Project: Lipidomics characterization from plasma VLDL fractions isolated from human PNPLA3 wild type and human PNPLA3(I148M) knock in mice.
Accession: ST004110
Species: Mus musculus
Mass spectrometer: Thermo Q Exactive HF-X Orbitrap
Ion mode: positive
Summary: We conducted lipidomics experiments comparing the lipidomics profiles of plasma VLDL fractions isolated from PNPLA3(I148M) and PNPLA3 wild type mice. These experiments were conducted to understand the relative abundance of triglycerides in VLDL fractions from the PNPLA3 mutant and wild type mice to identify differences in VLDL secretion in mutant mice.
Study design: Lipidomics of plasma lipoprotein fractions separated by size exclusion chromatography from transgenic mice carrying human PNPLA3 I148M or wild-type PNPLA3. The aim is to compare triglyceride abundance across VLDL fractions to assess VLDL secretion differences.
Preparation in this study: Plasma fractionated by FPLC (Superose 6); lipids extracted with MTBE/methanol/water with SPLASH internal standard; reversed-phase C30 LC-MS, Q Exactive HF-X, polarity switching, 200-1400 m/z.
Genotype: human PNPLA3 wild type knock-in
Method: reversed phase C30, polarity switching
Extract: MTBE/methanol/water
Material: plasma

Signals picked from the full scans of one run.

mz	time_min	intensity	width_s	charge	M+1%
610.520	16.59	1.5e5	11	-	-
542.427	16.59	1.3e5	20	-	-
432.280	16.61	1.5e5	233	-	-
429.319	16.61	1.2e5	18	-	-
407.335	16.61	1.2e5	6	-	-
251.125	16.61	1.0e5	25	-	-
319.224	16.61	1.0e5	8	-	-
649.575	16.62	1.8e5	8	-	-
224.914	16.62	1.2e5	35	-	-
210.179	16.64	1.9e5	189	-	-
452.358	16.64	1.6e5	216	-	-
204.124	16.64	1.3e5	29	-	-
249.156	16.64	1.2e5	10	-	-
476.307	16.64	1.1e5	17	-	-
321.264	16.64	1.0e5	13	-	-
277.202	16.65	1.2e5	11	-	-
278.160	16.65	1.1e5	15	-	-
229.105	16.67	1.5e5	88	-	-
221.101	16.67	1.4e5	33	-	-
378.321	16.67	1.3e5	33	-	-
585.477	16.67	1.3e5	24	-	-
475.463	16.67	1.2e5	4	-	-
413.324	16.67	1.0e5	22	-	-
577.514	16.68	1.3e5	20	-	-
272.970	16.70	1.4e5	12	-	-
409.255	16.70	1.4e5	30	-	-
638.572	16.71	2.3e5	5	-	-
679.635	16.71	1.3e5	48	-	-
549.483	16.71	1.1e5	18	-	-
790.653	16.73	2.3e5	10	-	-
665.599	16.73	1.4e5	26	-	-
240.153	16.73	1.3e5	86	-	-
217.120	16.73	1.2e5	5	-	-
218.108	16.73	1.1e5	9	-	-
667.663	16.73	1.1e5	15	-	-
272.186	16.73	1.0e5	6	-	-
769.596	16.74	4.2e5	11	1	58
765.644	16.74	2.3e5	13	-	-
795.612	16.74	1.8e5	9	-	-
241.070	16.74	1.4e5	87	-	-
268.102	16.77	1.5e5	150	-	-
791.659	16.77	1.3e5	7	-	-
668.618	16.77	1.2e5	22	-	-
726.462	16.77	1.2e5	7	-	-
339.214	16.77	1.1e5	20	-	-
279.158	16.77	1.1e5	19	-	-
235.191	16.77	1.0e5	17	-	-
222.171	16.77	1.0e5	10	-	-
341.230	16.79	1.2e5	42	-	-
744.673	16.80	1.8e5	77	-	-
770.691	16.80	1.3e5	26	-	-
790.590	16.80	1.3e5	5	-	-
562.576	16.80	1.3e5	9	-	-
311.145	16.80	1.2e5	12	-	-
235.118	16.80	1.1e5	7	-	-
335.219	16.81	1.2e5	36	-	-
267.193	16.81	1.1e5	6	-	-
409.198	16.81	1.0e5	22	-	-
531.525	16.81	1.0e5	8	-	-
517.510	16.81	1.0e5	9	-	-
266.223	16.81	1.0e5	14	-	-
220.935	16.83	1.5e5	26	-	-
315.122	16.86	1.5e5	73	-	-
212.176	16.86	1.3e5	6	-	-
293.197	16.86	1.3e5	11	-	-
353.230	16.86	1.1e5	10	-	-
309.167	16.86	1.1e5	9	-	-
257.136	16.87	1.6e5	288	-	-
281.160	16.87	1.2e5	19	-	-
606.602	16.87	1.2e5	20	-	-
283.070	16.87	1.2e5	15	-	-
595.524	16.87	9.9e4	5	-	-
395.355	16.89	2.9e5	234	-	-
295.224	16.89	1.5e5	250	-	-
266.148	16.89	1.3e5	54	-	-
261.242	16.89	1.2e5	16	-	-
240.181	16.89	1.2e5	17	-	-
271.176	16.90	1.4e5	22	-	-
321.264	16.90	1.4e5	6	-	-
243.019	16.90	1.4e5	18	-	-
791.694	16.93	1.1e5	4	-	-
308.243	16.95	1.9e5	245	-	-
207.149	16.95	1.1e5	15	-	-
292.014	16.95	1.1e5	9	-	-
748.522	16.96	1.4e5	34	-	-
282.117	16.96	1.2e5	7	-	-
496.385	16.96	1.1e5	41	-	-
934.272	16.98	2.6e5	5	1	82
933.271	16.98	2.6e5	5	-	-
266.139	16.98	1.1e5	6	-	-
211.144	16.98	1.0e5	11	-	-
365.192	16.98	1.0e5	6	-	-
329.193	16.99	2.3e5	293	-	-
959.286	16.99	2.0e5	5	1	79
220.935	16.99	1.2e5	7	-	-
270.156	16.99	1.1e5	38	-	-
390.298	17.01	1.4e5	11	-	-
341.157	17.01	1.3e5	62	-	-
209.165	17.01	1.3e5	31	-	-
790.589	17.01	1.3e5	18	-	-
